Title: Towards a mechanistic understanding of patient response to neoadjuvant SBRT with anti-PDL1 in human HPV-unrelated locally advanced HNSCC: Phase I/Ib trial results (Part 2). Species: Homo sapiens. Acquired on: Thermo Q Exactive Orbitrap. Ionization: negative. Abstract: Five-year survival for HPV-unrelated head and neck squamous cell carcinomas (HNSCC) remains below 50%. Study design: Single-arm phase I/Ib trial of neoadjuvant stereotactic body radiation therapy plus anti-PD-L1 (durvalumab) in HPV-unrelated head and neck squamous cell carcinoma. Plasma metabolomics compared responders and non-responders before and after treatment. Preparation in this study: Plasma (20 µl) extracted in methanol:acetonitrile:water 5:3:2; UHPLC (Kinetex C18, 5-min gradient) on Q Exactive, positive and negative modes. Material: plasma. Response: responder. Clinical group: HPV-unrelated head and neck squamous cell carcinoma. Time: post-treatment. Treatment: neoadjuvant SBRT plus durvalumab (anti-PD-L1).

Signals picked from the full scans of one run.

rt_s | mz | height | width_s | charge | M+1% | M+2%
234 | 238.870 | 7.7e4 | 17 | - | - | -
234 | 237.871 | 6.9e4 | 17 | - | - | -
234 | 234.872 | 6.3e4 | 17 | - | - | -
234 | 346.993 | 5.8e4 | 26 | - | - | -
234 | 236.870 | 4.2e4 | 16 | - | - | -
234 | 80.010 | 1.5e4 | 6 | - | - | -
234 | 98.965 | 1.3e4 | 9 | - | - | -
234 | 231.937 | 1.1e4 | 2 | - | - | -
234 | 351.012 | 1.0e4 | 15 | - | - | -
234 | 181.013 | 9.8e3 | 7 | - | - | -
234 | 196.062 | 8.7e3 | 4 | - | - | -
235 | 158.892 | 1.7e5 | 26 | - | - | -
235 | 78.958 | 1.6e5 | 15 | - | - | -
235 | 138.889 | 5.3e4 | 13 | - | - | -
235 | 242.872 | 4.7e4 | 16 | - | - | -
235 | 196.894 | 4.4e4 | 9 | - | - | -
235 | 161.099 | 4.3e4 | 11 | - | - | -
235 | 239.871 | 4.0e4 | 20 | - | - | -
235 | 143.914 | 3.4e4 | 9 | - | - | -
235 | 147.029 | 3.3e4 | 11 | - | - | -
235 | 171.909 | 2.8e4 | 8 | - | - | -
235 | 173.008 | 2.7e4 | 10 | - | - | -
235 | 175.071 | 2.6e4 | 17 | - | - | -
235 | 184.954 | 2.4e4 | 7 | - | - | -
235 | 312.855 | 2.2e4 | 6 | - | - | -
235 | 306.960 | 1.3e4 | 9 | - | - | -
235 | 110.071 | 1.3e4 | 25 | - | - | -
235 | 202.928 | 1.1e4 | 7 | - | - | -
235 | 222.124 | 1.0e4 | 9 | - | - | -
235 | 130.050 | 1.0e4 | 12 | - | - | -
235 | 300.100 | 9.6e3 | 2 | - | - | -
235 | 294.993 | 1.8e4 | 6 | - | - | -
235 | 161.912 | 1.5e4 | 9 | - | - | -
235 | 143.035 | 1.4e4 | 9 | - | - | -
235 | 365.003 | 1.2e4 | 15 | - | - | -
235 | 316.890 | 1.9e4 | 12 | - | - | -
235 | 233.077 | 1.2e4 | 12 | - | - | -
235 | 210.930 | 9.7e3 | 8 | - | - | -
236 | 215.009 | 1.0e5 | 12 | 1 | 10 | -
236 | 171.019 | 3.2e4 | 19 | - | - | -
236 | 273.883 | 1.6e4 | 15 | - | - | -
236 | 294.831 | 1.4e5 | 7 | 1 | 27 | -
236 | 272.883 | 8.6e4 | 15 | - | - | -
236 | 306.857 | 1.6e4 | 7 | - | - | -
236 | 309.856 | 1.6e4 | 8 | - | - | -
236 | 116.078 | 1.1e4 | 7 | - | - | -
236 | 311.856 | 1.0e4 | 4 | - | - | -
236 | 112.936 | 7.8e3 | 3 | - | - | -
237 | 290.945 | 2.2e4 | 7 | - | - | -
237 | 632.173 | 2.0e4 | 7 | - | - | -
237 | 234.819 | 1.2e4 | 5 | - | - | -
237 | 161.035 | 7.5e3 | 3 | - | - | -
237 | 292.837 | 1.5e4 | 5 | - | - | -
237 | 218.852 | 1.5e4 | 8 | - | - | -
237 | 96.983 | 1.4e4 | 28 | - | - | -
237 | 217.853 | 5.8e4 | 10 | - | - | -
237 | 207.105 | 2.1e4 | 22 | - | - | -
238 | 174.946 | 3.9e4 | 27 | - | - | -
238 | 66.010 | 1.8e4 | 13 | - | - | -
238 | 339.796 | 1.6e4 | 10 | - | - | -
238 | 183.102 | 1.0e4 | 5 | - | - | -
238 | 116.042 | 6.8e3 | 4 | - | - | -
238 | 136.897 | 3.4e4 | 4 | - | - | -
238 | 200.949 | 2.5e4 | 10 | - | - | -
238 | 156.959 | 1.8e4 | 7 | - | - | -
238 | 115.989 | 1.7e4 | 22 | - | - | -
238 | 208.934 | 1.3e4 | 12 | - | - | -
238 | 156.004 | 1.1e4 | 4 | - | - | -
238 | 105.018 | 9.2e3 | 10 | - | - | -
239 | 95.979 | 8.1e4 | 29 | - | - | -
239 | 340.796 | 3.1e4 | 9 | - | - | -
239 | 214.859 | 2.4e4 | 11 | - | - | -
239 | 296.828 | 1.3e4 | 6 | - | - | -
239 | 336.795 | 1.1e4 | 6 | - | - | -
239 | 353.010 | 9.3e3 | 8 | - | - | -
239 | 125.023 | 7.6e3 | 4 | - | - | -
239 | 192.910 | 6.0e4 | 14 | - | - | -
239 | 244.939 | 3.9e4 | 8 | - | - | -
239 | 349.005 | 1.4e4 | 10 | - | - | -
239 | 342.798 | 1.3e4 | 7 | - | - | -
239 | 173.994 | 9.2e3 | 4 | - | - | -
239 | 391.020 | 8.6e3 | 3 | - | - | -
239 | 184.985 | 8.4e3 | 4 | - | - | -
239 | 89.013 | 7.6e4 | 26 | - | - | -
239 | 337.796 | 2.4e4 | 9 | - | - | -
239 | 338.795 | 2.2e4 | 9 | - | - | -
239 | 334.797 | 1.7e4 | 9 | - | - | -
239 | 147.019 | 9.9e3 | 9 | - | - | -
241 | 291.083 | 4.0e4 | 13 | - | - | -
241 | 196.909 | 3.3e4 | 25 | - | - | -
241 | 210.925 | 1.6e4 | 22 | - | - | -
241 | 505.988 | 1.6e4 | 23 | - | - | -
241 | 176.894 | 1.2e4 | 13 | - | - | -
241 | 144.110 | 9.0e3 | 9 | - | - | -
242 | 107.043 | 1.7e5 | 21 | - | - | -
242 | 131.043 | 1.7e4 | 20 | - | - | -
242 | 344.997 | 1.3e4 | 4 | - | - | -
242 | 139.061 | 1.1e4 | 17 | - | - | -
242 | 108.038 | 1.1e4 | 12 | - | - | -
242 | 237.089 | 9.6e3 | 4 | - | - | -
242 | 197.082 | 9.4e3 | 9 | - | - | -
242 | 160.070 | 8.5e3 | 9 | - | - | -
242 | 134.059 | 8.5e3 | 7 | - | - | -
242 | 231.088 | 7.4e3 | 4 | - | - | -
242 | 131.035 | 1.1e5 | 14 | - | - | -
242 | 111.055 | 3.9e4 | 23 | - | - | -
242 | 115.029 | 3.4e4 | 25 | - | - | -
242 | 426.022 | 2.2e4 | 25 | - | - | -
242 | 196.062 | 1.2e4 | 14 | - | - | -
242 | 155.946 | 1.1e4 | 7 | - | - | -
242 | 99.055 | 1.0e4 | 17 | - | - | -
242 | 164.065 | 1.0e4 | 10 | - | - | -
242 | 128.070 | 8.4e3 | 4 | - | - | -
242 | 201.088 | 8.0e3 | 8 | - | - | -
242 | 100.984 | 7.9e4 | 23 | - | - | -
242 | 190.887 | 9.8e3 | 12 | - | - | -
242 | 219.175 | 8.9e3 | 6 | - | - | -
242 | 158.054 | 8.8e3 | 10 | - | - | -
242 | 110.969 | 7.3e3 | 4 | - | - | -
243 | 162.077 | 1.2e4 | 17 | - | - | -
243 | 135.038 | 1.5e4 | 15 | - | - | -
243 | 160.062 | 1.4e4 | 19 | - | - | -
243 | 174.886 | 1.4e4 | 22 | - | - | -
243 | 119.043 | 1.4e4 | 25 | - | - | -
243 | 156.964 | 1.0e4 | 6 | - | - | -
243 | 211.073 | 8.9e3 | 4 | - | - | -
243 | 172.070 | 8.9e3 | 9 | - | - | -
243 | 114.038 | 8.0e3 | 3 | - | - | -
243 | 182.046 | 7.5e3 | 3 | - | - | -
244 | 92.032 | 6.4e4 | 27 | - | - | -
244 | 178.972 | 1.9e4 | 22 | - | - | -
244 | 230.104 | 9.2e3 | 10 | - | - | -
244 | 149.082 | 9.1e3 | 8 | - | - | -
244 | 126.066 | 8.3e3 | 12 | - | - | -
244 | 99.005 | 1.6e5 | 14 | - | - | -
244 | 138.909 | 3.0e4 | 13 | - | - | -
244 | 369.982 | 2.1e4 | 12 | - | - | -
244 | 108.044 | 1.9e4 | 28 | - | - | -
244 | 118.950 | 1.7e4 | 11 | - | - | -
244 | 176.082 | 1.5e4 | 11 | - | - | -
244 | 166.956 | 1.2e4 | 8 | - | - | -
245 | 122.966 | 1.7e4 | 9 | - | - | -
245 | 146.054 | 1.5e4 | 15 | - | - | -
245 | 158.035 | 1.5e4 | 14 | - | - | -
245 | 368.985 | 1.2e4 | 12 | - | - | -
245 | 123.066 | 1.1e4 | 14 | - | - | -
245 | 131.081 | 7.2e3 | 4 | - | - | -
245 | 176.983 | 1.0e5 | 14 | - | - | -
245 | 160.050 | 4.6e4 | 15 | - | - | -
245 | 162.959 | 4.6e4 | 8 | - | - | -
245 | 190.954 | 4.3e4 | 8 | - | - | -
245 | 116.971 | 3.4e4 | 13 | - | - | -
245 | 181.008 | 3.3e4 | 8 | - | - | -
245 | 190.072 | 2.6e4 | 11 | - | - | -
245 | 178.902 | 2.0e4 | 9 | - | - | -
245 | 104.952 | 1.8e4 | 15 | - | - | -
245 | 220.913 | 1.7e4 | 10 | - | - | -
245 | 228.088 | 1.6e4 | 11 | - | - | -
245 | 188.057 | 1.4e4 | 11 | - | - | -
245 | 155.035 | 1.4e4 | 17 | - | - | -
245 | 434.724 | 1.1e4 | 14 | - | - | -
245 | 207.088 | 1.1e4 | 17 | - | - | -
246 | 166.993 | 5.6e4 | 9 | - | - | -
246 | 204.970 | 4.0e4 | 7 | - | - | -
246 | 213.001 | 3.9e4 | 10 | - | - | -
246 | 156.920 | 3.5e4 | 24 | - | - | -
246 | 164.956 | 3.0e4 | 13 | - | - | -
246 | 232.965 | 3.0e4 | 8 | - | - | -
246 | 188.938 | 2.3e4 | 9 | - | - | -
246 | 180.925 | 2.2e4 | 10 | - | - | -
246 | 214.073 | 2.1e4 | 12 | - | - | -
246 | 192.077 | 2.0e4 | 18 | - | - | -
246 | 143.035 | 1.7e4 | 15 | - | - | -
246 | 154.927 | 1.7e4 | 18 | - | - | -
246 | 94.924 | 1.7e4 | 20 | - | - | -
246 | 152.082 | 1.6e4 | 15 | - | - | -
246 | 219.088 | 1.4e4 | 17 | - | - | -
246 | 178.962 | 1.4e4 | 13 | - | - | -
246 | 103.029 | 1.2e4 | 21 | - | - | -
246 | 172.051 | 1.2e4 | 16 | - | - | -
246 | 118.968 | 1.2e4 | 16 | - | - | -
246 | 270.942 | 1.2e4 | 3 | - | - | -
246 | 232.083 | 1.2e4 | 15 | - | - | -
246 | 176.057 | 1.1e4 | 11 | - | - | -
246 | 209.004 | 1.1e4 | 7 | - | - | -
246 | 128.979 | 1.0e4 | 9 | - | - | -
246 | 132.038 | 1.0e4 | 10 | - | - | -
246 | 111.038 | 9.9e3 | 14 | - | - | -
246 | 256.926 | 9.1e3 | 3 | - | - | -
246 | 200.057 | 1.0e4 | 15 | - | - | -
246 | 349.005 | 8.2e3 | 4 | - | - | -
246 | 228.931 | 2.1e4 | 7 | - | - | -
246 | 194.988 | 2.0e4 | 10 | - | - | -
246 | 150.961 | 1.6e4 | 9 | - | - | -
246 | 164.977 | 1.5e4 | 9 | - | - | -
246 | 214.939 | 8.8e3 | 6 | - | - | -
246 | 246.897 | 7.6e3 | 4 | - | - | -
247 | 163.061 | 1.2e5 | 14 | - | - | -
247 | 134.972 | 1.1e5 | 16 | - | - | -
247 | 152.977 | 6.5e4 | 9 | - | - | -
